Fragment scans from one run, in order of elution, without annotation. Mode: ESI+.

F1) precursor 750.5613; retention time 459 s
top, >70%: 750.553
mid, 10-30%: 184.074
low, <10%: 88.114,185.075,186.076,314.281,361.274,364.265,387.299,390.271,551.531,609.524,609.564,635.599

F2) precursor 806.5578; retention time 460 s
top, >70%: 417.335
high, 30-70%: 390.277,665.585
low, <10%: 184.073,415.320,540.341,788.597

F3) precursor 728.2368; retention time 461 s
top, >70%: 339.289
high, 30-70%: 390.273,587.546
mid, 10-30%: 462.291
low, <10%: 264.271,305.281,337.273,589.544,710.534

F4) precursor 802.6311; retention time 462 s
top, >70%: 802.635
high, 30-70%: 784.655
mid, 10-30%: 184.074,604.593,622.604
low, <10%: 264.269,265.272,592.590,602.584,603.591,620.596,621.600,640.618,783.653

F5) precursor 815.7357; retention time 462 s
top, >70%: 184.074
high, 30-70%: 185.077
mid, 10-30%: 186.078,797.677
low, <10%: 125.001,813.078

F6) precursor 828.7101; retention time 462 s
top, >70%: 810.671
high, 30-70%: 648.619
mid, 10-30%: 630.608
low, <10%: 184.073,264.269,265.272,618.609,628.600,629.603,646.611,647.616,666.631,768.521

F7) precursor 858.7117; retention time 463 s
top, >70%: 858.704
mid, 10-30%: 673.613
low, <10%: 59.064,184.072,264.261,602.575,730.580,731.573,782.649,795.694,800.656,841.698

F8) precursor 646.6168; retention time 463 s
top, >70%: 646.608
high, 30-70%: 264.268
mid, 10-30%: 616.607,628.604
low, <10%: 121.098,211.200,247.240,252.265,262.252,282.275,382.361,628.627

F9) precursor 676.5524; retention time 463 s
top, >70%: 676.552
high, 30-70%: 379.282
mid, 10-30%: 381.304,599.499,659.522
low, <10%: 245.233,261.226,377.270,405.299,405.317,407.303,407.329,571.472,659.546

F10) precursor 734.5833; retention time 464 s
top, >70%: 734.579
mid, 10-30%: 340.292,341.295
low, <10%: 184.073,339.290,342.299,343.300,393.294,394.296,395.302,396.301,591.559,592.567,593.568

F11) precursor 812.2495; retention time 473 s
top, >70%: 793.670,794.674
high, 30-70%: 631.619,632.625
mid, 10-30%: 264.268,265.271,613.609,650.641
low, <10%: 614.612,630.616,649.629

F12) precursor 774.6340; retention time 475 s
top, >70%: 633.578
mid, 10-30%: 184.073

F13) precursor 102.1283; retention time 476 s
top, >70%: 60.048,102.130
mid, 10-30%: 60.084
low, <10%: 58.069,74.100

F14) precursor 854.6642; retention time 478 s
top, >70%: 854.659
mid, 10-30%: 184.073,674.642,692.652
low, <10%: 656.631,795.529,795.589,836.692

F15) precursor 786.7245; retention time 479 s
top, >70%: 624.625
high, 30-70%: 606.615
low, <10%: 266.284,284.294,302.305,340.356,588.605,768.667

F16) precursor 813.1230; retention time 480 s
top, >70%: 632.632,650.643
high, 30-70%: 651.648
mid, 10-30%: 184.074,633.637
low, <10%: 266.285,284.295,614.620,794.677,795.676

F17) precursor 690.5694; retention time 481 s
top, >70%: 690.562
mid, 10-30%: 393.300,571.471,575.507,599.502,673.547
low, <10%: 261.218,263.242,391.279,395.317,405.296,419.309,421.332,673.580

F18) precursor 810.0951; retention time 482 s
top, >70%: 792.665
high, 30-70%: 630.615
mid, 10-30%: 262.253,418.340,612.606
low, <10%: 264.267,392.292,393.297,417.338,648.626,668.597

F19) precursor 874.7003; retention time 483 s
top, >70%: 816.645
high, 30-70%: 689.642
mid, 10-30%: 184.074

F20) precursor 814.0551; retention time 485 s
top, >70%: 184.074
mid, 10-30%: 633.635,651.646,795.682
low, <10%: 125.000,632.634,650.641

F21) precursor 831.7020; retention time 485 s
top, >70%: 669.656,831.698
high, 30-70%: 651.644,813.690
mid, 10-30%: 633.630,634.582,650.639,668.653
low, <10%: 184.073,265.272,631.622,632.624,649.630,652.598

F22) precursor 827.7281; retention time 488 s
top, >70%: 184.073
high, 30-70%: 686.613
mid, 10-30%: 809.685

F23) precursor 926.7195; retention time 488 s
top, >70%: 868.674
mid, 10-30%: 448.344,508.367,866.636
low, <10%: 184.073

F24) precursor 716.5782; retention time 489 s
top, >70%: 716.577
high, 30-70%: 597.484
mid, 10-30%: 419.311,421.330,699.550
low, <10%: 184.070,261.227,339.289,378.275,575.516,599.508,601.518,681.527,681.553

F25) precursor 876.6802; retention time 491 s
top, >70%: 876.681
high, 30-70%: 818.647
mid, 10-30%: 691.647
low, <10%: 184.073,577.511,689.640,690.648,735.628,789.615,817.644

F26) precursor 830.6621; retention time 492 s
top, >70%: 812.684,830.674
high, 30-70%: 650.634
mid, 10-30%: 184.073,632.622
low, <10%: 264.269,265.272,620.621,630.617,631.616,648.626,649.629,668.648,811.680

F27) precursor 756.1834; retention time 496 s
top, >70%: 339.289,551.491,738.627
high, 30-70%: 184.073
mid, 10-30%: 264.270,264.283,365.288,367.326,390.273,418.316,576.565,615.564,615.582,739.530

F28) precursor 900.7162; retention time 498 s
top, >70%: 795.685,842.656
high, 30-70%: 813.693
mid, 10-30%: 633.632,794.683,900.718
low, <10%: 88.113,184.072,264.268,615.624,632.630,651.648,715.646,812.696

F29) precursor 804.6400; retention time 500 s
top, >70%: 184.073,663.615
mid, 10-30%: 662.611,689.636
low, <10%: 185.076,531.402,661.611

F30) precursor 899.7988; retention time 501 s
top, >70%: 899.791
high, 30-70%: 794.673
mid, 10-30%: 632.631,812.693,841.714
low, <10%: 88.112,184.073,264.269,614.613,713.630,714.643,816.634,816.670

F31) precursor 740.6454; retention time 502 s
top, >70%: 467.371,740.635
high, 30-70%: 551.504
low, <10%: 599.504,625.521

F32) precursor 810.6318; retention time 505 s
top, >70%: 810.629
mid, 10-30%: 419.351,792.666
low, <10%: 184.073,264.268,390.278,392.291,421.366,423.378,542.360,630.618,648.625,669.616,751.522

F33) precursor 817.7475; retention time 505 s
top, >70%: 184.073
high, 30-70%: 185.076
mid, 10-30%: 186.077,637.656,655.668,799.694
low, <10%: 125.000,635.651,636.655,653.661,654.664,815.090

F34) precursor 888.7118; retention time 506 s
top, >70%: 830.659
high, 30-70%: 888.703
mid, 10-30%: 184.073
low, <10%: 703.657

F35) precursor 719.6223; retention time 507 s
top, >70%: 600.505
high, 30-70%: 421.332,422.334,702.574
mid, 10-30%: 282.280,283.280,340.295,419.313,420.321,424.352,599.507
low, <10%: 339.290,423.346,604.538

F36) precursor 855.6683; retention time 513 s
top, >70%: 714.641,844.676,855.665
mid, 10-30%: 184.072,845.677
low, <10%: 683.594,713.638,807.578

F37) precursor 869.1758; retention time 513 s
top, >70%: 184.073,866.656
high, 30-70%: 844.680,845.680,867.660,869.171
mid, 10-30%: 684.588,685.599,809.590
low, <10%: 504.349,807.581,808.593,810.592,833.598

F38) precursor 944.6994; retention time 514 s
top, >70%: 944.689
mid, 10-30%: 844.675,845.676
low, <10%: 184.073,661.627,663.611,857.681,871.668,884.627,900.626,941.674

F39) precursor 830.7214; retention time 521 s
top, >70%: 689.641
high, 30-70%: 184.074
low, <10%: 185.076,650.666,668.679

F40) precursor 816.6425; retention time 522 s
top, >70%: 675.625,816.654
mid, 10-30%: 184.073

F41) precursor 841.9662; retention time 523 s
top, >70%: 823.717
high, 30-70%: 661.666
mid, 10-30%: 264.268,643.657
low, <10%: 184.073,265.272,660.663,679.675

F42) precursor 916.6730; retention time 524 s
top, >70%: 916.675
mid, 10-30%: 733.612,857.602,858.694
low, <10%: 184.074,821.472

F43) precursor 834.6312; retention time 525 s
top, >70%: 575.500,601.514,799.681
high, 30-70%: 184.072,693.656
mid, 10-30%: 519.444,547.476,561.451,563.460,573.482,577.511,691.654,791.586,817.677

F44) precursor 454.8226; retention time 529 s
top, >70%: 319.195
mid, 10-30%: 321.219,407.321,454.821
low, <10%: 321.197,405.312

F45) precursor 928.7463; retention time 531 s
top, >70%: 870.690
mid, 10-30%: 868.607,928.742
low, <10%: 184.073,825.564

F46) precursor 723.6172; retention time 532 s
top, >70%: 723.622
mid, 10-30%: 423.338,424.345,603.526
low, <10%: 59.065,409.331,575.497,604.531,604.547,608.543,663.421,663.463,706.494

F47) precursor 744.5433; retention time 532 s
top, >70%: 308.296,339.287,603.537
high, 30-70%: 629.539,744.536
mid, 10-30%: 184.072,726.523,727.556
low, <10%: 135.110,197.076,309.298,423.378,709.602,727.602

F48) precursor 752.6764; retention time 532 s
top, >70%: 88.114,709.515
high, 30-70%: 361.272,392.289,611.531,637.574
mid, 10-30%: 264.265,389.317,392.313,523.445,549.493,735.616
low, <10%: 102.126,294.308

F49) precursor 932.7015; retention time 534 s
top, >70%: 932.710
mid, 10-30%: 845.679,874.715
low, <10%: 184.073,603.531,615.497,633.492,689.642,690.642,831.668,844.661,872.602,873.704,897.744

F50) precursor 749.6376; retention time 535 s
top, >70%: 749.627
mid, 10-30%: 59.064
low, <10%: 184.071,608.564,634.565,634.586,634.608

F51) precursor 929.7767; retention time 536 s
top, >70%: 871.695
mid, 10-30%: 869.610
low, <10%: 184.073,689.648,826.568,830.660,870.688

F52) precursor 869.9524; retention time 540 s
top, >70%: 184.073
high, 30-70%: 844.677,866.658
mid, 10-30%: 810.598,835.610,845.689,867.658
low, <10%: 185.076,587.463,613.475,683.599,686.617,711.621,848.696

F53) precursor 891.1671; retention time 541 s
top, >70%: 855.736
high, 30-70%: 575.501,891.172
mid, 10-30%: 504.343,573.485,590.453,599.496,601.516,617.500,707.497,872.712,873.751
low, <10%: 337.271,593.510

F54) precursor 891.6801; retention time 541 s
top, >70%: 891.679
high, 30-70%: 856.733
mid, 10-30%: 504.344,576.504,874.754
low, <10%: 574.490,575.503,590.451,601.516,602.521,618.513,689.637,707.495,872.705

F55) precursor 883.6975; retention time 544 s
top, >70%: 872.706
mid, 10-30%: 184.073,835.612,873.709,883.695
low, <10%: 711.620

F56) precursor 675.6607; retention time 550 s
top, >70%: 640.627
mid, 10-30%: 360.352,675.664

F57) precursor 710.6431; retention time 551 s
top, >70%: 411.347,437.362,577.518
mid, 10-30%: 409.331,605.546
low, <10%: 265.252,423.346,439.378,549.487,591.534

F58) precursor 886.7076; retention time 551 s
top, >70%: 869.719
high, 30-70%: 575.503,589.481,613.481
mid, 10-30%: 573.487,587.465,615.494,851.710
low, <10%: 184.073,277.216,597.487,599.502,601.518

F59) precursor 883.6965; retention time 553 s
top, >70%: 872.708
mid, 10-30%: 184.073,835.615,873.708
low, <10%: 711.622

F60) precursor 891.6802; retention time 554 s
top, >70%: 856.745
mid, 10-30%: 573.486,574.490,576.504,578.518,600.503,601.514,602.520,874.750,891.693
low, <10%: 575.501,599.501,604.536,838.733

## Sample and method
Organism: Mus musculus
Sample: material: sciatic nerve; genotype: db/db; enos background: +/+; health: diabetic
Study: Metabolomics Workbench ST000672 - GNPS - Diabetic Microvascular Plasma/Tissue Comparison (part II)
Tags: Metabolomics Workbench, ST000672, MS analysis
